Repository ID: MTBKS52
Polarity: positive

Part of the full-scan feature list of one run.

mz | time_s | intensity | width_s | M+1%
158.960 | 30 | 7.7e1 | 12 | -
158.958 | 36 | 6.8e1 | 8 | -
223.983 | 42 | 4.3e2 | 4 | -
182.956 | 42 | 4.0e2 | 4 | -
213.910 | 42 | 2.8e2 | 4 | -
200.969 | 42 | 2.6e2 | 4 | -
641.858 | 42 | 1.8e2 | 3 | -
225.982 | 42 | 1.6e2 | 4 | 24
268.945 | 42 | 1.3e2 | 4 | -
128.017 | 42 | 1.3e2 | 5 | -
151.032 | 42 | 1.1e2 | 5 | -
643.855 | 42 | 8.9e1 | 2 | -
231.920 | 42 | 8.6e1 | 3 | -
201.971 | 42 | 8.4e1 | 3 | -
109.997 | 43 | 7.8e2 | 4 | -
112.002 | 43 | 3.2e2 | 4 | -
111.006 | 43 | 3.0e2 | 5 | -
140.958 | 43 | 2.7e2 | 5 | -
254.937 | 43 | 2.5e2 | 3 | -
640.867 | 43 | 2.2e2 | 3 | -
638.867 | 43 | 1.8e2 | 3 | -
413.874 | 43 | 1.6e2 | 4 | -
669.819 | 43 | 1.5e2 | 4 | -
382.918 | 43 | 1.5e2 | 4 | -
224.985 | 43 | 1.5e2 | 3 | -
671.818 | 43 | 1.5e2 | 3 | -
114.984 | 43 | 1.3e2 | 4 | -
183.959 | 43 | 1.3e2 | 4 | -
642.853 | 43 | 1.2e2 | 4 | -
672.818 | 43 | 1.1e2 | 2 | 56
299.897 | 43 | 1.0e2 | 4 | -
202.964 | 43 | 9.9e1 | 3 | -
383.915 | 43 | 9.8e1 | 3 | -
414.877 | 43 | 9.0e1 | 4 | -
269.944 | 43 | 7.2e1 | 3 | -
112.965 | 43 | 1.1e2 | 5 | -
214.912 | 43 | 8.8e1 | 4 | -
444.824 | 43 | 8.4e1 | 4 | -
141.959 | 44 | 7.4e1 | 4 | -
510.773 | 46 | 2.9e2 | 3 | -
846.610 | 46 | 1.2e2 | 2 | -
746.677 | 46 | 8.5e1 | 3 | -
494.797 | 46 | 7.7e1 | 3 | -
442.784 | 47 | 5.0e2 | 3 | -
190.907 | 47 | 2.2e2 | 3 | -
694.665 | 47 | 1.9e2 | 3 | -
678.692 | 47 | 1.5e2 | 3 | -
762.646 | 47 | 1.5e2 | 3 | -
1032.500 | 47 | 1.3e2 | 2 | -
764.642 | 47 | 9.6e1 | 2 | -
1114.464 | 47 | 9.2e1 | 2 | -
290.837 | 47 | 2.9e3 | 3 | -
206.875 | 47 | 1.7e3 | 2 | -
542.716 | 47 | 1.0e3 | 3 | 11
122.918 | 47 | 1.0e3 | 3 | -
458.757 | 47 | 8.5e2 | 3 | -
526.744 | 47 | 7.1e2 | 3 | -
274.867 | 47 | 6.2e2 | 4 | -
208.879 | 47 | 5.7e2 | 3 | -
460.756 | 47 | 4.0e2 | 3 | -
528.742 | 47 | 3.4e2 | 4 | -
124.920 | 47 | 2.3e2 | 3 | -
444.784 | 47 | 2.2e2 | 3 | -
610.705 | 47 | 1.9e2 | 3 | -
276.866 | 47 | 1.7e2 | 3 | -
862.579 | 47 | 1.5e2 | 3 | -
864.580 | 47 | 1.4e2 | 3 | -
294.840 | 47 | 1.3e2 | 4 | -
612.703 | 47 | 1.2e2 | 3 | -
1030.506 | 47 | 1.2e2 | 3 | -
1014.531 | 47 | 1.1e2 | 4 | -
512.775 | 47 | 1.0e2 | 5 | -
207.888 | 47 | 9.3e1 | 2 | -
962.525 | 47 | 8.3e1 | 2 | -
1268.408 | 47 | 8.1e1 | 2 | -
376.796 | 47 | 7.8e1 | 2 | -
1036.461 | 47 | 6.8e1 | 2 | -
292.840 | 48 | 1.1e3 | 3 | -
948.533 | 48 | 1.3e2 | 4 | -
628.680 | 48 | 9.8e1 | 3 | -
880.546 | 48 | 9.7e1 | 3 | -
212.845 | 49 | 4.7e2 | 2 | -
185.028 | 49 | 4.1e2 | 2 | -
105.108 | 49 | 1.1e2 | 2 | -
147.072 | 50 | 2.9e2 | 4 | -
184.068 | 50 | 2.7e2 | 2 | -
174.890 | 50 | 2.4e2 | 3 | -
258.105 | 50 | 2.2e2 | 3 | -
305.126 | 50 | 1.9e2 | 2 | -
186.014 | 50 | 8.6e1 | 3 | -
130.044 | 51 | 4.0e2 | 4 | 10
148.054 | 51 | 5.6e2 | 3 | -
104.068 | 51 | 1.5e2 | 3 | -
102.052 | 51 | 1.3e2 | 3 | -
215.012 | 52 | 1.2e2 | 3 | -
177.056 | 52 | 6.9e1 | 3 | -
455.107 | 53 | 2.3e2 | 3 | -
138.047 | 54 | 4.8e2 | 2 | 12
263.010 | 55 | 4.9e2 | 7 | 13
247.038 | 55 | 1.5e2 | 4 | -
116.066 | 56 | 2.9e2 | 3 | -
382.070 | 56 | 8.4e2 | 4 | -
543.117 | 56 | 7.7e2 | 3 | 24
365.095 | 56 | 6.4e2 | 5 | -
383.070 | 56 | 6.4e2 | 4 | -
325.105 | 56 | 5.9e2 | 2 | -
335.057 | 56 | 3.5e2 | 2 | -
490.168 | 56 | 2.2e2 | 3 | -
1065.285 | 56 | 1.6e2 | 3 | -
123.052 | 56 | 1.1e2 | 2 | -
441.092 | 56 | 7.6e1 | 4 | -
706.167 | 56 | 7.3e1 | 3 | -
127.035 | 57 | 2.9e2 | 3 | -
145.045 | 57 | 2.0e2 | 4 | -
783.193 | 57 | 1.1e2 | 3 | -
261.031 | 57 | 1.1e2 | 4 | -
277.095 | 57 | 7.4e1 | 2 | -
161.090 | 57 | 6.9e1 | 5 | -
348.061 | 57 | 7.3e2 | 2 | 16
723.179 | 57 | 3.5e2 | 4 | 24
276.113 | 57 | 2.2e2 | 3 | -
738.129 | 57 | 1.6e2 | 3 | 62
279.044 | 57 | 1.1e2 | 4 | -
476.153 | 57 | 8.0e1 | 4 | -
396.028 | 58 | 9.9e1 | 5 | 25
516.994 | 59 | 7.4e1 | 4 | -
118.083 | 61 | 8.2e1 | 6 | -
118.083 | 77 | 1.1e2 | 4 | -
348.059 | 78 | 8.6e2 | 3 | -
364.055 | 79 | 7.4e1 | 4 | -
150.055 | 85 | 1.4e2 | 5 | -
133.029 | 85 | 8.1e1 | 5 | -
242.986 | 88 | 1.5e2 | 4 | -
169.009 | 89 | 2.5e2 | 3 | -
462.968 | 89 | 9.7e1 | 3 | -
113.022 | 89 | 8.1e1 | 3 | -
141.015 | 89 | 7.0e1 | 3 | -
227.011 | 89 | 6.9e1 | 5 | -
337.081 | 89 | 1.9e2 | 4 | -
393.974 | 90 | 3.1e2 | 3 | -
437.964 | 90 | 2.6e2 | 3 | -
129.014 | 90 | 2.5e2 | 3 | -
438.970 | 90 | 2.2e2 | 3 | 23
138.998 | 90 | 2.1e2 | 3 | -
111.005 | 90 | 7.6e1 | 3 | -
322.076 | 90 | 8.3e1 | 4 | -
440.978 | 90 | 7.0e1 | 4 | -
165.049 | 100 | 2.9e2 | 8 | 13
123.040 | 101 | 3.0e2 | 8 | -
322.077 | 109 | 1.3e2 | 13 | 34
332.127 | 110 | 2.9e2 | 4 | -
229.150 | 112 | 7.1e1 | 5 | -
182.074 | 112 | 4.7e2 | 3 | -
613.144 | 113 | 5.5e2 | 2 | 23
307.070 | 113 | 5.5e2 | 4 | 31
165.048 | 113 | 3.5e2 | 3 | 14
484.106 | 113 | 1.8e2 | 3 | -
136.072 | 113 | 1.6e2 | 3 | -
308.078 | 113 | 1.5e2 | 3 | -
355.065 | 113 | 1.3e2 | 4 | -
666.055 | 113 | 8.2e1 | 3 | -
123.042 | 113 | 7.9e1 | 3 | 13
147.041 | 113 | 7.0e1 | 3 | -
538.112 | 113 | 6.7e1 | 4 | -
101.020 | 113 | 1.2e2 | 3 | -
407.997 | 113 | 6.8e1 | 4 | -
183.084 | 113 | 6.8e1 | 4 | -
289.968 | 113 | 6.7e1 | 2 | -
348.065 | 117 | 1.9e2 | 4 | -
132.097 | 118 | 3.4e2 | 4 | 12
268.092 | 119 | 1.0e3 | 2 | -
136.058 | 119 | 1.7e2 | 3 | -
132.094 | 123 | 5.1e2 | 2 | -
158.958 | 144 | 8.3e1 | 36 | -
120.074 | 153 | 5.5e2 | 4 | 14
167.085 | 153 | 1.3e2 | 2 | -
220.112 | 162 | 3.3e2 | 3 | -
219.128 | 164 | 8.5e1 | 3 | -
158.957 | 165 | 8.7e1 | 13 | -
219.045 | 171 | 1.1e2 | 3 | 13
474.163 | 176 | 4.0e2 | 3 | 22
319.129 | 176 | 8.9e1 | 4 | -
448.184 | 189 | 4.2e2 | 3 | 24
188.064 | 192 | 4.5e2 | 3 | -
205.091 | 192 | 1.9e2 | 3 | -
158.956 | 192 | 8.3e1 | 4 | -
307.160 | 195 | 7.4e1 | 4 | -
561.227 | 196 | 1.6e2 | 3 | 32
231.165 | 201 | 9.2e1 | 2 | -
581.135 | 217 | 1.2e3 | 3 | 29
582.139 | 228 | 3.0e3 | 3 | 31
1742.388 | 228 | 8.2e1 | 3 | -
580.129 | 228 | 2.1e2 | 3 | -
563.125 | 228 | 1.6e2 | 3 | -
613.129 | 228 | 1.6e2 | 3 | 26
1161.272 | 228 | 1.6e2 | 3 | 74
1214.173 | 228 | 1.1e2 | 3 | 90
608.091 | 228 | 8.2e1 | 3 | -
634.040 | 228 | 7.4e1 | 5 | -
603.120 | 229 | 1.1e2 | 4 | -
